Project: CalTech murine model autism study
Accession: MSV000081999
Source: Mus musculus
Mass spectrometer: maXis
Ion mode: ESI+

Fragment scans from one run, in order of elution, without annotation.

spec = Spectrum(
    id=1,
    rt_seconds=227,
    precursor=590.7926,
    MZ=[101.0684,129.0997,130.0480,136.0747,173.1282,201.1243,213.0868,215.0819,217.0768,226.1567,259.1252,284.1626,288.9894,293.1105,296.1454,316.1594,328.1419,335.1458,336.0463,340.6603,373.2077,374.2005,398.1488,424.4655,430.2244,470.2622,496.5844,508.2544,541.9224,546.2659,561.7585,584.2980,587.3356,587.4103,588.2820,590.7890],
    RelativeIntensity=[0.09,0.27,0.09,0.11,0.43,0.20,0.11,0.14,0.15,0.21,0.09,0.20,0.09,0.13,0.10,0.09,0.13,0.19,0.13,0.09,0.61,0.15,0.09,0.09,0.10,0.13,0.10,0.11,0.11,0.12,0.09,0.10,0.11,0.10,0.11,1.00]
)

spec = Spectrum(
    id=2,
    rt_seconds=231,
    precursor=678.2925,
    MZ=[84.0811,86.0996,101.0723,136.0491,145.0683,147.0921,147.1142,167.1180,185.9488,186.0866,191.0961,203.0990,212.1023,216.0956,327.1283,345.9587,359.1043,361.0752,367.1542,413.0827,437.2489,450.0526,451.2353,455.1747,465.2336,485.2025,534.2175,544.5157,574.0941,584.6400,593.5718,609.5338,675.0172,675.3428,676.4761,678.2911],
    RelativeIntensity=[0.12,0.13,0.12,0.14,0.12,1.00,0.12,0.15,0.15,0.13,0.12,0.13,0.12,0.12,0.13,0.21,0.21,0.12,0.13,0.20,0.13,0.15,0.16,0.21,0.13,0.16,0.17,0.13,0.14,0.14,0.12,0.15,0.12,0.14,0.14,0.54]
)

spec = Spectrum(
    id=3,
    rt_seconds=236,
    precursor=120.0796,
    MZ=[111.0073,118.0605,120.0801],
    RelativeIntensity=[0.09,0.10,1.00]
)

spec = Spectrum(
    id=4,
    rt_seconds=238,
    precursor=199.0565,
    MZ=[90.9617,98.9738,116.9817,120.0057,123.0871,125.0946,127.9928,130.0506,132.1007,134.9574,134.9953,139.9976,144.0122,144.0286,147.0393,152.0686,154.0880,155.9722,156.9792,158.9974,159.0319,165.0214,172.0580,174.9877,175.9819,177.0048,185.9769,191.0404,195.0168,197.0375,197.2054,199.0561],
    RelativeIntensity=[0.04,0.19,0.10,0.03,0.03,0.05,0.03,0.02,0.04,0.03,0.02,0.05,0.04,0.03,0.03,0.04,0.05,0.03,0.04,0.11,0.04,0.04,0.02,0.02,0.11,0.14,0.03,0.03,0.05,0.03,0.02,1.00]
)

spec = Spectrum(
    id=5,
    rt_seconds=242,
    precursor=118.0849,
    MZ=[84.0160,98.9745,99.0241,100.0361,102.0219,107.0369,112.0187,115.0526,118.0837],
    RelativeIntensity=[0.07,0.08,0.06,0.11,0.10,0.07,0.08,0.05,1.00]
)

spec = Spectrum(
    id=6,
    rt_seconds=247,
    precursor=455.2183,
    MZ=[84.0728,86.0943,96.0806,116.0728,129.0994,130.0481,155.0831,167.0511,173.0789,181.1361,184.0397,208.1080,212.1028,215.1621,244.1621,257.1409,277.1770,290.0700,291.1545,297.1461,307.6690,325.1804,335.1725,347.1919,352.0990,356.1408,397.2062,397.6829,405.1507,429.1343,432.7098,453.2346,455.2207],
    RelativeIntensity=[0.08,0.14,0.08,0.62,0.17,0.13,0.13,0.09,0.08,0.08,0.09,0.08,0.10,0.08,0.10,0.10,0.12,0.10,0.13,0.09,0.08,0.08,0.11,0.16,0.08,0.10,0.10,0.09,0.10,0.08,0.13,0.30,1.00]
)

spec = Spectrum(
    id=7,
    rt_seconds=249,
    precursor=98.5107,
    MZ=[87.0042,96.0105],
    RelativeIntensity=[1.00,0.61]
)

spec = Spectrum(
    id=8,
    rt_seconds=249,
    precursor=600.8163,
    MZ=[120.0809,129.0703,129.1036,130.1041,136.0749,165.0997,181.1045,183.1486,185.0892,187.1096,199.1076,213.1227,214.0949,215.1396,226.1533,230.1133,240.1364,259.1142,276.1324,284.1653,310.1671,358.2081,403.2346,463.2581,464.1819,465.1709,472.1816,534.1716,570.2880,572.6617,586.8719,597.5347,597.8021,598.6652,598.7963,600.8184],
    RelativeIntensity=[0.57,0.10,0.35,0.19,0.12,0.31,0.09,0.21,0.11,0.13,0.11,0.22,0.12,0.09,0.19,0.11,0.12,0.09,0.23,0.09,0.10,0.10,0.11,0.10,0.24,0.12,0.09,0.11,0.10,0.13,0.11,0.17,0.10,0.12,0.13,1.00]
)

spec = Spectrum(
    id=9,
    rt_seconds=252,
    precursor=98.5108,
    MZ=[77.9962,87.5008,88.5073,98.5130],
    RelativeIntensity=[0.21,0.28,0.32,1.00]
)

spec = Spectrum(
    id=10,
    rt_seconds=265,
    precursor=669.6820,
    MZ=[86.0809,86.0951,127.0881,129.1012,195.0914,199.1025,207.1188,213.0633,213.0879,214.0829,227.1016,315.1690,343.0804,374.1398,374.1980,399.0135,466.1797,528.6848,530.1925,549.2634,564.2104,569.2354,570.2574,576.2761,584.6857,601.6520,626.8250,636.3472,666.1818,666.3431,666.8167,666.9979,667.0537,667.3050,667.8267,669.6844],
    RelativeIntensity=[0.13,0.21,0.12,0.49,0.13,0.13,0.17,0.17,0.19,0.14,0.17,0.13,0.13,0.13,0.12,0.13,0.14,0.12,0.25,0.12,0.16,0.14,0.21,0.13,0.17,0.22,0.14,0.12,0.13,0.21,0.17,0.13,0.13,0.26,0.22,1.00]
)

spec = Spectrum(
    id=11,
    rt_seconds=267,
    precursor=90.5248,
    MZ=[77.9943,79.0159,87.0037,88.0028,88.0229],
    RelativeIntensity=[0.21,0.32,1.00,0.10,0.13]
)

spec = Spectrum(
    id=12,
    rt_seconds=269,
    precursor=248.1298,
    MZ=[121.9772,122.0262,124.0864,127.1095,130.0567,131.0515,159.0846,160.0250,160.0654,160.0821,161.0780,178.0101,187.0797,188.9879,190.1042,217.1066,231.1050,237.0559],
    RelativeIntensity=[0.08,0.65,0.08,0.35,0.11,0.07,1.00,0.09,0.09,0.09,0.10,0.07,0.16,0.07,0.09,0.10,0.18,0.11]
)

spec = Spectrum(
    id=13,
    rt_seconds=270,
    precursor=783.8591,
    MZ=[129.1006,130.1071,184.1052,213.0840,219.0729,226.1201,240.1328,243.1308,244.1313,245.1064,258.1413,259.1552,284.1422,344.1310,377.1125,395.6651,409.2126,448.7221,462.1531,464.1811,482.1903,658.2800,661.8278,671.6709,765.7451,773.3284,780.0598,780.3204,780.3967,781.3936,781.7667,781.9031,783.8590],
    RelativeIntensity=[0.11,0.03,0.02,0.07,0.02,0.06,0.04,0.02,0.06,0.03,0.03,0.02,0.03,0.03,0.02,0.02,0.03,0.02,0.03,0.07,0.06,0.03,0.03,0.02,0.02,0.02,0.03,0.02,0.04,0.03,0.03,0.03,1.00]
)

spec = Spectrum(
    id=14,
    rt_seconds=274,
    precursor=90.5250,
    MZ=[77.9982,79.0171,87.0039,88.0056],
    RelativeIntensity=[0.67,0.12,1.00,0.11]
)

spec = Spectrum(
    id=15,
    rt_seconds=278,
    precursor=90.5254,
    MZ=[77.9979,82.9949,85.0429,87.0042,88.0214],
    RelativeIntensity=[0.18,0.07,0.05,1.00,0.09]
)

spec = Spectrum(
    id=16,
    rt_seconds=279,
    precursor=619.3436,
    MZ=[86.0975,120.0807,129.0998,159.0931,167.1178,175.0649,175.1054,185.0926,185.1617,201.1237,217.1293,243.9473,245.1250,247.1304,298.1770,314.1530,332.1620,355.6760,417.2482,418.2542,427.2373,487.7154,506.2433,517.3195,583.6723,584.0427,591.6871,606.4028,614.0973,616.1108,616.5320,616.5735,616.8353,617.2357,617.3090,619.3511],
    RelativeIntensity=[0.05,0.05,0.06,0.07,0.04,0.04,0.03,0.06,0.05,0.05,0.08,0.03,0.09,0.03,0.05,0.08,0.07,0.03,0.09,0.04,0.07,0.03,0.04,0.04,0.04,0.04,0.04,0.04,0.04,0.03,0.04,0.04,0.05,0.04,0.04,1.00]
)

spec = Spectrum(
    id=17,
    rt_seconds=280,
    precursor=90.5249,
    MZ=[77.9976,79.0176,86.0157,87.0035],
    RelativeIntensity=[0.15,0.13,0.08,1.00]
)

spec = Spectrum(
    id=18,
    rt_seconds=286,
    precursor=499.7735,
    MZ=[84.0792,86.0945,87.0980,110.0707,129.1009,143.1186,159.0886,160.0908,166.0567,170.0583,186.1251,187.0828,197.1290,200.9473,209.1380,220.1080,223.1579,232.1235,237.1322,238.1373,240.1360,276.1359,285.1908,294.1519,302.1638,302.6687,303.1707,350.2094,351.2434,358.7057,372.2041,386.2419,417.2436,418.2427,471.2692,472.2450],
    RelativeIntensity=[0.15,0.89,0.13,0.13,0.66,0.10,1.00,0.14,0.20,0.12,0.16,0.15,0.11,0.09,0.22,0.19,0.13,0.16,0.74,0.11,0.12,0.09,0.10,0.13,0.63,0.48,0.09,0.19,0.12,0.14,0.10,0.12,0.62,0.13,0.16,0.10]
)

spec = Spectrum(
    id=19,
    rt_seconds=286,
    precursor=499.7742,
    MZ=[84.0806,86.0943,87.0985,102.0586,129.0985,132.0769,143.1115,159.0891,166.0596,170.0580,193.0832,209.1366,220.1086,223.1509,237.1396,252.1545,267.1830,294.1510,302.1648,302.6693,350.2212,355.1702,358.6951,359.2063,401.2021,406.9590,417.2452,418.2435,421.2250,421.8979,424.7196,495.2798,497.5980,499.7765],
    RelativeIntensity=[0.29,0.78,0.20,0.13,0.21,0.12,0.10,1.00,0.11,0.14,0.09,0.10,0.13,0.21,0.39,0.11,0.10,0.20,0.40,0.26,0.09,0.10,0.12,0.13,0.11,0.10,0.90,0.15,0.13,0.11,0.12,0.09,0.20,0.13]
)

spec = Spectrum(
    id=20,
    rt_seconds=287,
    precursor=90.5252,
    MZ=[77.9978,82.9943,87.0028,88.0228],
    RelativeIntensity=[0.26,0.16,1.00,0.07]
)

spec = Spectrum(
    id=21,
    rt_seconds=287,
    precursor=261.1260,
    MZ=[84.0842,97.0632,98.9771,100.1127,116.9851,124.9199,125.0592,127.0383,130.0482,140.1459,158.0108,158.1090,174.0041,177.0099,178.9683,179.0350,189.0923,192.9959,195.0056,200.0253,205.0717,217.9483,219.0201,221.9397,232.0897,237.0298,239.1178,244.0719,244.1018,245.1465,248.0299,249.8020,249.9835,259.0667,261.1275],
    RelativeIntensity=[0.08,0.07,0.18,0.12,0.11,0.06,0.07,0.15,0.09,0.09,0.19,0.06,0.12,0.22,0.06,0.08,0.07,0.10,0.08,0.18,0.13,0.09,0.05,0.05,0.09,0.20,0.10,0.07,0.05,0.15,0.10,0.15,0.11,0.12,1.00]
)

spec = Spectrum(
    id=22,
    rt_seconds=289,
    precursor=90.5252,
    MZ=[77.9965,79.0153,82.9963,87.0033],
    RelativeIntensity=[0.25,0.14,0.16,1.00]
)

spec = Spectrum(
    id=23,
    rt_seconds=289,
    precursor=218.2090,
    MZ=[88.0756,96.9934,98.9732,99.9715,116.9837,157.1621,178.0077,195.0098,200.1913,203.0409,212.0928,218.2102],
    RelativeIntensity=[0.07,0.03,0.16,0.02,0.04,0.05,0.06,0.06,0.04,0.04,0.04,1.00]
)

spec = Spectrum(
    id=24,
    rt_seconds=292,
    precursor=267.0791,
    MZ=[86.0050,121.0874,122.9877,132.0103,139.0684,147.9528,150.0247,163.0838,165.1523,179.0054,180.0480,187.0812,191.0945,195.0178,196.0660,198.0606,198.9886,204.0484,221.0769,224.0899,225.0148,225.1738,245.1097,247.9565,256.0027,263.0751,267.0799],
    RelativeIntensity=[0.10,0.10,0.10,0.10,0.10,0.08,0.08,0.10,0.05,0.11,0.12,0.07,0.09,0.12,0.14,0.12,0.14,0.07,0.14,0.10,0.09,0.17,0.08,0.11,0.13,0.10,1.00]
)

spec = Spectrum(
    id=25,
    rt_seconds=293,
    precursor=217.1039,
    MZ=[84.9600,126.0897,131.0023,133.0575,139.9990,142.9159,147.0087,155.0425,155.9707,165.0068,168.9827,176.0246,177.0057,192.9980,197.2102,198.0691,204.9704,205.1067,217.1017],
    RelativeIntensity=[0.06,0.08,0.07,0.06,0.06,0.08,0.07,0.05,0.06,0.10,0.07,0.04,0.16,0.05,0.09,0.10,0.06,0.07,1.00]
)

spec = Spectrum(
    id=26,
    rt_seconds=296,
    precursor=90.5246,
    MZ=[77.9984,82.9947,87.0034,87.1067,88.0198],
    RelativeIntensity=[0.10,0.07,1.00,0.11,0.10]
)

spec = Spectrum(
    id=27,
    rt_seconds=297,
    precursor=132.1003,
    MZ=[86.0962,88.0134,90.9037,91.0335,98.0136,108.9133,113.9660,121.9622,122.0467,132.1013],
    RelativeIntensity=[0.77,0.06,0.05,0.11,0.14,0.06,0.08,0.08,0.15,1.00]
)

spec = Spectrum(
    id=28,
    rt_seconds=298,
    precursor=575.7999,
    MZ=[86.0944,120.0805,121.0816,127.0909,129.1010,147.0728,158.0975,160.0744,176.1086,177.1101,181.0955,201.1277,221.1282,222.1311,226.1568,231.1490,236.1355,244.1288,249.1228,250.1340,258.1592,277.1181,277.1642,327.1290,378.1393,399.2039,455.1096,469.5442,487.2473,497.2409,513.5283,513.7765,514.0192,531.2323,573.3316,575.8025],
    RelativeIntensity=[0.13,0.45,0.09,0.13,0.50,0.12,0.09,0.08,0.09,0.09,0.10,0.07,1.00,0.12,0.10,0.13,0.07,0.28,0.47,0.11,0.07,0.11,0.08,0.07,0.09,0.07,0.08,0.09,0.11,0.07,0.11,0.30,0.25,0.07,0.11,0.23]
)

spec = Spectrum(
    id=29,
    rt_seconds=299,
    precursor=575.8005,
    MZ=[86.0936,120.0815,129.1002,130.0651,130.1061,147.0724,185.1616,209.0959,221.1271,222.1318,226.1619,236.1405,244.1271,249.1250,267.9409,287.1422,372.1528,389.0727,413.2108,414.1307,434.9531,490.2588,500.1028,513.5344,513.7750,514.0231,514.5329,526.3033,540.6628,559.5540,559.7580,565.9578,567.3201,573.2970,575.7976],
    RelativeIntensity=[0.15,0.29,0.41,0.10,0.11,0.14,0.09,0.08,1.00,0.11,0.10,0.09,0.41,0.28,0.08,0.08,0.09,0.09,0.14,0.08,0.13,0.12,0.09,0.21,0.29,0.47,0.08,0.09,0.10,0.09,0.09,0.13,0.11,0.09,0.39]
)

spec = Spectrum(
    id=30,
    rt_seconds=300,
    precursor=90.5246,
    MZ=[77.9976,78.9952,86.0170,87.0028,88.0025],
    RelativeIntensity=[0.09,0.10,0.08,1.00,0.05]
)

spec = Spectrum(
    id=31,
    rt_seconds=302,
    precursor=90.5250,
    MZ=[77.9974,87.0029,87.9988,88.0191],
    RelativeIntensity=[0.28,1.00,0.08,0.08]
)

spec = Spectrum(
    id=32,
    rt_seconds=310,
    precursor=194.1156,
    MZ=[93.0732,99.0749,104.0274,110.9742,120.0777,125.9662,128.9850,130.0663,130.9591,130.9926,135.0022,135.0440,136.9209,143.0085,151.9735,156.0000,164.0685,169.9178,171.9548,177.1187,178.0123,194.1150],
    RelativeIntensity=[0.07,0.09,0.10,0.09,0.08,0.08,0.06,0.06,0.09,0.07,0.07,0.07,0.11,0.07,0.04,0.09,0.06,0.07,0.05,0.10,0.10,1.00]
)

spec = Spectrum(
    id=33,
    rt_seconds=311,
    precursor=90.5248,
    MZ=[78.0008,79.0157,87.0037],
    RelativeIntensity=[0.43,0.14,1.00]
)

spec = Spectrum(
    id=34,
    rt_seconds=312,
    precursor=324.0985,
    MZ=[143.0252,145.0588,146.0643,148.0753,149.0367,159.0891,163.0146,163.0806,165.0754,174.0784,178.0347,185.0218,186.0565,189.0310,193.0720,193.0897,200.9423,221.1292,231.0848,233.0577,238.9597,247.1276,253.0360,260.1024,261.0996,266.1438,267.9878,272.1348,281.1001,282.0684,282.9826,284.0537,289.1957,291.2305,322.1362,324.0988],
    RelativeIntensity=[0.25,0.11,0.29,0.08,0.09,0.09,0.08,0.12,0.12,0.09,0.11,0.16,0.08,0.43,0.08,0.10,0.10,0.10,0.12,0.11,0.12,0.14,0.09,0.19,0.10,0.11,0.10,0.13,0.10,0.08,0.08,0.09,0.16,0.09,0.20,1.00]
)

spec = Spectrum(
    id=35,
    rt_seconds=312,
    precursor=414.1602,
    MZ=[89.0606,92.0530,122.0241,134.1105,136.0603,137.0799,196.1045,207.9688,210.0719,212.1093,225.1008,226.1070,233.1173,239.1164,240.1261,254.0936,254.1244,261.1284,275.1317,276.1225,277.0685,284.1316,293.1046,293.1390,294.1213,299.1360,300.1399,320.0644,332.1257,353.6511,354.1484,360.0357,373.1479,412.1884,412.2116],
    RelativeIntensity=[0.08,0.09,1.00,0.13,0.12,0.08,0.08,0.08,0.08,0.14,0.09,0.14,0.30,0.16,0.24,0.15,0.28,0.12,0.56,0.10,0.08,0.44,0.12,0.90,0.09,0.10,0.22,0.09,0.08,0.15,0.09,0.09,0.09,0.16,0.19]
)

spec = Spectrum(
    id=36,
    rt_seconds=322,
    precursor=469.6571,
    MZ=[130.0184,130.0491,131.0427,132.0105,134.0684,160.9948,177.0288,209.9832,210.0109,240.1068,251.1064,255.0796,258.1649,278.0993,284.1245,297.1266,314.6743,339.0536,341.0499,342.1040,365.0945,375.9396,396.1220,405.1384,406.1239,409.1473,412.0861,432.1404,448.1917,449.1935,460.6548,467.2289,467.3870,467.5056,467.6746,469.6544],
    RelativeIntensity=[0.06,0.09,0.11,0.08,0.07,0.08,0.07,0.08,0.14,0.07,0.11,0.11,0.06,0.06,0.08,0.14,0.06,0.44,0.07,0.07,0.07,0.07,0.09,0.22,0.08,0.08,0.06,0.18,0.09,0.09,0.08,0.07,0.07,0.08,0.10,1.00]
)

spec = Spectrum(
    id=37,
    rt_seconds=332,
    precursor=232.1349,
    MZ=[76.0188,99.9748,104.9995,128.1420,130.0670,131.0682,147.0827,149.1087,186.1339,192.9390,196.1675,199.0801,211.0429,212.0625,215.1100,222.0183,232.1360],
    RelativeIntensity=[0.10,0.08,0.09,0.19,0.08,0.10,0.07,0.11,0.05,0.07,0.10,0.08,0.08,0.08,0.19,0.12,1.00]
)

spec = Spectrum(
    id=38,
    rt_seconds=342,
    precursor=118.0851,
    MZ=[98.9712,118.0844],
    RelativeIntensity=[0.14,1.00]
)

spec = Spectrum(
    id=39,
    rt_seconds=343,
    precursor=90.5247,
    MZ=[77.9984,78.9986,82.9929,87.0030,89.0073],
    RelativeIntensity=[0.10,0.11,0.06,1.00,0.12]
)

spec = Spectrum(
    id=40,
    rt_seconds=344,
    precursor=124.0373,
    MZ=[78.0332,80.0504,96.0439,113.9648,121.0312,124.0376],
    RelativeIntensity=[0.03,0.04,0.03,0.05,0.04,1.00]
)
